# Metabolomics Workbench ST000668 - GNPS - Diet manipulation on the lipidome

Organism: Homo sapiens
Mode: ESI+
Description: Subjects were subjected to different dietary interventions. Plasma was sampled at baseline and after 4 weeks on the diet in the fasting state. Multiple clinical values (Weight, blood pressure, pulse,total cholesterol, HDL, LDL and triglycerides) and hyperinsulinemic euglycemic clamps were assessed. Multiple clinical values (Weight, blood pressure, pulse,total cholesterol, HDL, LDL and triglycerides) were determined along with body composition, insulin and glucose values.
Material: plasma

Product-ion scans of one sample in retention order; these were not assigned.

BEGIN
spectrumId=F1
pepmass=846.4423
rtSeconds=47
# mass, int
415.211, 1000
432.238, 447
846.443, 203
119.086, 95
281.139, 73
135.081, 25
END

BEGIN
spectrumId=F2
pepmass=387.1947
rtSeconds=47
# mass, int
331.131, 1000
387.194, 871
370.187, 530
175.015, 451
314.124, 405
313.120, 121
275.068, 102
231.078, 56
235.074, 39
227.045, 37
83.051, 29
257.056, 23
258.061, 22
END

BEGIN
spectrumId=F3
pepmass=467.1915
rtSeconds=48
# mass, int
415.211, 1000
119.086, 330
135.080, 110
281.138, 68
133.064, 49
END

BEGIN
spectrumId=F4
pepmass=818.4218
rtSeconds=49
# mass, int
415.211, 1000
387.193, 590
467.183, 344
404.220, 166
818.425, 126
432.238, 115
331.131, 60
281.138, 54
119.085, 53
801.393, 22
END

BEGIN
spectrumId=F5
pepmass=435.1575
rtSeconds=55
# mass, int
435.158, 1000
418.223, 142
119.085, 141
120.089, 96
136.085, 52
135.080, 39
134.068, 35
133.066, 34
284.146, 29
417.219, 27
121.092, 18
283.144, 15
375.185, 13
137.085, 9
153.080, 5
END

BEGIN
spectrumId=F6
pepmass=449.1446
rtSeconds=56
# mass, int
435.158, 1000
449.149, 407
393.087, 385
337.025, 171
418.221, 118
260.992, 47
431.348, 28
435.247, 27
389.338, 21
147.117, 20
END

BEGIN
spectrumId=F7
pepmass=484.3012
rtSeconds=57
# mass, int
484.306, 1000
435.158, 876
449.149, 821
393.088, 698
431.351, 636
449.362, 595
467.372, 503
403.357, 421
413.341, 380
88.113, 364
337.024, 305
418.220, 142
389.341, 109
449.265, 69
453.139, 59
260.993, 57
385.344, 47
283.175, 38
291.235, 34
277.215, 32
395.326, 32
449.203, 32
397.091, 31
317.249, 31
333.278, 30
371.332, 29
321.053, 29
467.321, 28
331.264, 26
147.116, 25
387.331, 23
131.086, 22
435.327, 22
349.269, 22
279.229, 21
281.248, 20
END

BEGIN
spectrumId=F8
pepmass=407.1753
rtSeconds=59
# mass, int
133.065, 1000
251.128, 841
385.297, 321
315.134, 256
371.300, 208
385.339, 149
371.198, 123
351.093, 114
385.226, 94
385.168, 85
185.133, 76
385.197, 73
371.217, 71
332.276, 70
283.161, 70
371.273, 70
368.261, 55
171.116, 49
235.133, 48
157.102, 46
361.179, 46
235.073, 42
367.203, 42
221.156, 41
371.321, 40
368.297, 36
367.339, 36
325.208, 34
175.015, 31
173.133, 29
296.988, 27
END

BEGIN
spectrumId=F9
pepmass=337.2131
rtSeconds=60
# mass, int
299.259, 1000
337.213, 929
133.064, 219
253.255, 205
130.937, 173
187.001, 168
133.104, 160
245.228, 136
263.242, 123
299.221, 118
119.083, 91
159.119, 86
243.060, 86
147.118, 76
135.116, 75
179.178, 71
175.148, 65
235.237, 61
299.126, 56
135.077, 44
281.245, 41
277.010, 38
211.090, 33
161.131, 29
153.014, 28
151.109, 28
197.150, 27
299.147, 26
131.084, 26
289.188, 26
277.181, 25
299.199, 23
179.141, 20
177.167, 20
END

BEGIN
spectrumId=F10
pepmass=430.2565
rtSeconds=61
# mass, int
133.064, 1000
251.127, 437
430.257, 287
337.213, 249
299.257, 112
385.198, 52
413.199, 48
279.119, 40
119.085, 27
187.000, 25
337.178, 25
END

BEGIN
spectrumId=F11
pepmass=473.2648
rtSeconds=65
# mass, int
468.306, 1000
184.073, 565
59.062, 420
473.265, 275
321.238, 243
450.300, 135
451.352, 57
285.246, 40
133.094, 22
433.325, 21
END

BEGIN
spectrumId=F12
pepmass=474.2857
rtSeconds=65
# mass, int
468.307, 1000
119.085, 372
184.072, 371
321.239, 225
59.062, 124
439.240, 71
263.132, 63
133.066, 59
450.293, 55
261.108, 48
135.081, 46
161.132, 41
59.071, 38
415.211, 37
468.352, 33
468.397, 33
60.061, 29
281.140, 27
457.273, 26
133.099, 24
177.110, 24
415.324, 21
END

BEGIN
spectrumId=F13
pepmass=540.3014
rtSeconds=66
# mass, int
468.309, 1000
540.306, 594
528.407, 505
502.315, 484
473.267, 426
511.388, 213
515.317, 210
481.227, 197
457.255, 192
321.237, 174
184.073, 139
474.283, 123
371.227, 106
439.245, 103
261.113, 100
515.371, 95
487.366, 91
475.376, 76
263.127, 76
177.110, 59
133.085, 53
146.981, 50
528.322, 50
450.303, 45
493.382, 40
474.180, 39
230.241, 38
161.131, 35
450.288, 35
239.157, 35
515.351, 33
279.229, 31
263.152, 31
381.299, 31
474.399, 30
229.214, 27
END

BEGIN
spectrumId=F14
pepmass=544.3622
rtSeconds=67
# mass, int
542.323, 1000
184.073, 308
468.307, 89
540.306, 72
524.314, 68
525.180, 62
528.410, 49
473.263, 42
502.321, 38
481.228, 21
END

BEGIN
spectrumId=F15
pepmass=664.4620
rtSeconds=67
# mass, int
542.322, 1000
544.338, 319
664.466, 280
184.073, 236
540.305, 101
524.315, 92
468.308, 59
528.409, 56
473.266, 55
525.182, 49
502.312, 38
544.381, 37
481.230, 32
540.411, 31
647.429, 22
END

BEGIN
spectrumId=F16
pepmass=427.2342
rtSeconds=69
# mass, int
397.201, 1000
207.102, 311
263.128, 294
135.080, 217
133.064, 122
274.275, 97
59.062, 64
199.110, 61
427.237, 49
313.119, 49
149.096, 42
171.115, 36
119.087, 34
173.095, 34
145.099, 33
327.079, 29
161.096, 27
341.095, 27
157.100, 25
386.209, 25
156.093, 21
373.176, 21
END

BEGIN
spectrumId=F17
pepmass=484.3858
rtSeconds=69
# mass, int
397.202, 1000
484.387, 329
467.364, 276
263.128, 262
207.101, 194
449.365, 167
403.358, 127
431.352, 114
427.233, 107
327.200, 93
88.113, 92
133.085, 80
274.272, 66
421.370, 44
199.113, 42
413.337, 39
427.268, 35
279.099, 31
89.062, 29
135.079, 28
427.304, 27
313.120, 24
274.292, 24
217.125, 22
389.341, 21
157.107, 20
177.110, 20
279.235, 20
END

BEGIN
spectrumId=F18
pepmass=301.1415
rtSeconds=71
# mass, int
301.145, 1000
299.261, 455
179.076, 411
245.224, 366
130.938, 251
133.095, 202
149.134, 143
186.999, 140
203.110, 125
179.093, 59
263.208, 47
END

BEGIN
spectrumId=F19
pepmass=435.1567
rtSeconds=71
# mass, int
397.200, 1000
435.156, 337
263.127, 324
207.101, 184
318.299, 159
301.141, 150
135.079, 130
133.065, 127
256.261, 48
171.118, 47
119.085, 45
199.110, 40
217.123, 40
324.211, 38
157.101, 37
279.159, 31
159.118, 25
149.097, 24
156.094, 23
245.233, 21
395.944, 20
END

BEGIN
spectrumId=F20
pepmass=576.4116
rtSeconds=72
# mass, int
568.337, 1000
520.338, 678
184.073, 584
550.325, 70
576.404, 59
397.200, 52
502.328, 30
435.148, 26
END

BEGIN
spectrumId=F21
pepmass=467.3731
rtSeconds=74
# mass, int
419.182, 1000
398.203, 841
398.327, 534
427.303, 163
315.185, 160
264.133, 151
444.336, 149
467.379, 128
399.209, 113
399.249, 103
207.101, 92
208.104, 90
444.289, 85
299.162, 84
419.308, 81
444.261, 65
427.221, 61
407.176, 60
233.193, 45
263.123, 45
449.373, 44
444.226, 44
398.242, 41
165.090, 41
177.114, 39
444.363, 27
133.064, 26
200.112, 26
398.356, 26
399.281, 24
233.186, 23
147.078, 22
297.205, 20
END

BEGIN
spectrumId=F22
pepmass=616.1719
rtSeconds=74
# mass, int
516.306, 1000
616.176, 506
457.231, 437
419.181, 227
398.203, 196
398.324, 132
467.366, 56
444.331, 47
516.369, 46
399.206, 39
315.181, 35
399.254, 35
557.162, 32
311.259, 32
471.273, 31
415.207, 28
264.128, 28
444.268, 26
146.982, 23
431.360, 22
467.254, 21
207.099, 20
449.365, 20
END

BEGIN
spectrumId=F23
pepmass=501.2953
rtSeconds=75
# mass, int
59.062, 1000
481.194, 421
501.293, 271
277.217, 26
END

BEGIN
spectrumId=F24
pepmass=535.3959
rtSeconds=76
# mass, int
526.290, 1000
535.396, 587
481.199, 559
501.295, 529
385.273, 366
339.254, 206
508.283, 142
526.351, 119
354.278, 89
526.428, 81
481.286, 73
171.113, 37
337.272, 35
131.083, 32
501.363, 32
169.095, 31
467.274, 31
231.132, 29
157.102, 27
191.069, 26
145.102, 26
175.166, 25
279.228, 24
481.385, 21
END

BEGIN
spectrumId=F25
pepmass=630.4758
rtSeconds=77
# mass, int
590.318, 1000
566.320, 662
531.247, 469
630.476, 412
544.338, 411
507.246, 351
586.450, 250
415.255, 77
590.423, 74
459.277, 67
133.085, 52
526.341, 25
177.111, 25
569.420, 23
573.395, 22
613.456, 22
526.315, 21
END

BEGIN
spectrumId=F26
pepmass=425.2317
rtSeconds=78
# mass, int
274.274, 1000
371.198, 720
133.064, 327
159.020, 285
231.102, 142
291.159, 121
342.245, 116
215.081, 110
135.080, 83
342.295, 77
147.114, 76
141.090, 55
85.028, 54
371.266, 48
175.114, 44
157.098, 42
150.140, 41
342.258, 31
145.103, 30
325.324, 30
135.094, 29
256.288, 27
159.118, 21
274.294, 21
END

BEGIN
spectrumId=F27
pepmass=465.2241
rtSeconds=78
# mass, int
274.274, 1000
371.198, 856
465.220, 797
425.342, 596
405.173, 428
133.065, 381
159.020, 205
342.245, 196
274.294, 91
233.112, 78
371.239, 76
425.220, 65
256.268, 63
215.084, 57
291.154, 54
275.136, 52
121.103, 43
425.389, 32
231.099, 30
325.200, 28
135.085, 27
249.113, 25
135.077, 22
163.156, 20
END

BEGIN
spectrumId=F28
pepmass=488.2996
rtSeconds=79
# mass, int
482.323, 1000
133.065, 448
184.073, 417
249.111, 355
337.273, 329
478.292, 296
465.224, 290
488.297, 213
371.198, 164
425.344, 151
274.273, 146
231.100, 104
464.307, 100
405.168, 96
309.169, 91
135.080, 84
119.085, 78
471.270, 72
460.286, 68
177.126, 57
465.356, 47
233.118, 47
425.230, 45
141.090, 44
291.158, 37
429.331, 33
482.274, 31
453.393, 26
187.111, 26
482.214, 22
415.210, 21
299.262, 21
482.399, 21
306.277, 20
END

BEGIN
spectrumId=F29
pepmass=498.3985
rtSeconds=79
# mass, int
494.323, 1000
184.072, 384
482.325, 180
498.400, 101
476.312, 84
249.113, 82
488.300, 81
337.272, 62
478.292, 56
274.270, 39
465.218, 37
327.203, 32
425.345, 29
464.318, 27
133.085, 25
371.198, 25
478.324, 22
309.162, 21
231.101, 21
END

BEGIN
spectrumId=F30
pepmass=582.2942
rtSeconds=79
# mass, int
558.294, 1000
582.295, 305
494.323, 278
499.220, 210
523.224, 67
482.321, 66
498.397, 36
184.073, 32
478.295, 20
END

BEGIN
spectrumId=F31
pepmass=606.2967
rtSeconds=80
# mass, int
558.294, 1000
582.293, 493
494.323, 270
499.222, 202
606.297, 138
523.221, 126
482.323, 76
498.400, 43
184.074, 28
476.314, 21
END

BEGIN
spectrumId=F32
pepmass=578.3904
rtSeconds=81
# mass, int
520.339, 1000
521.342, 297
523.346, 205
184.073, 190
578.391, 84
502.326, 54
503.333, 35
451.163, 23
END

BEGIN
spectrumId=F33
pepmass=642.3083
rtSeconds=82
# mass, int
520.339, 1000
521.343, 118
184.073, 118
642.305, 75
523.348, 73
578.391, 71
502.329, 66
451.162, 25
END

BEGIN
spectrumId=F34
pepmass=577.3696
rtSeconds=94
# mass, int
570.354, 1000
577.371, 407
496.339, 261
184.073, 184
552.342, 51
511.268, 37
478.327, 28
570.258, 26
521.419, 24
END

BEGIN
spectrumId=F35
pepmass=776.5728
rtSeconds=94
# mass, int
600.467, 1000
415.253, 279
776.570, 206
133.086, 36
583.440, 36
177.111, 31
591.355, 29
END

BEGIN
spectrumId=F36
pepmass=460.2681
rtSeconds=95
# mass, int
119.086, 1000
135.079, 182
460.264, 115
415.222, 73
133.063, 62
117.069, 39
146.977, 22
END

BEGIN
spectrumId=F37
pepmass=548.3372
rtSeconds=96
# mass, int
518.321, 1000
534.293, 927
459.248, 628
475.222, 164
184.072, 82
313.273, 82
512.413, 65
518.375, 34
530.346, 29
497.338, 28
186.077, 26
185.076, 24
END

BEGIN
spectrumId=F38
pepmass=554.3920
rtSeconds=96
# mass, int
496.341, 1000
518.321, 395
534.294, 328
548.362, 310
459.248, 227
184.073, 216
554.391, 95
475.220, 58
478.330, 50
313.275, 35
512.415, 27
530.351, 26
185.076, 21
END

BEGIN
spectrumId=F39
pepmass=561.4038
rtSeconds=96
# mass, int
556.442, 1000
371.227, 409
561.400, 400
496.340, 139
539.418, 68
521.419, 63
177.112, 48
133.086, 39
518.324, 36
548.363, 32
534.298, 28
459.248, 24
503.407, 24
498.344, 23
327.203, 22
283.175, 20
END

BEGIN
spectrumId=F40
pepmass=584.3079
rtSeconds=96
# mass, int
556.442, 1000
561.398, 876
371.228, 316
496.338, 153
584.311, 141
539.417, 58
521.417, 49
534.298, 42
518.322, 39
548.365, 38
497.341, 33
327.203, 31
498.348, 27
478.328, 26
561.320, 24
503.407, 22
END
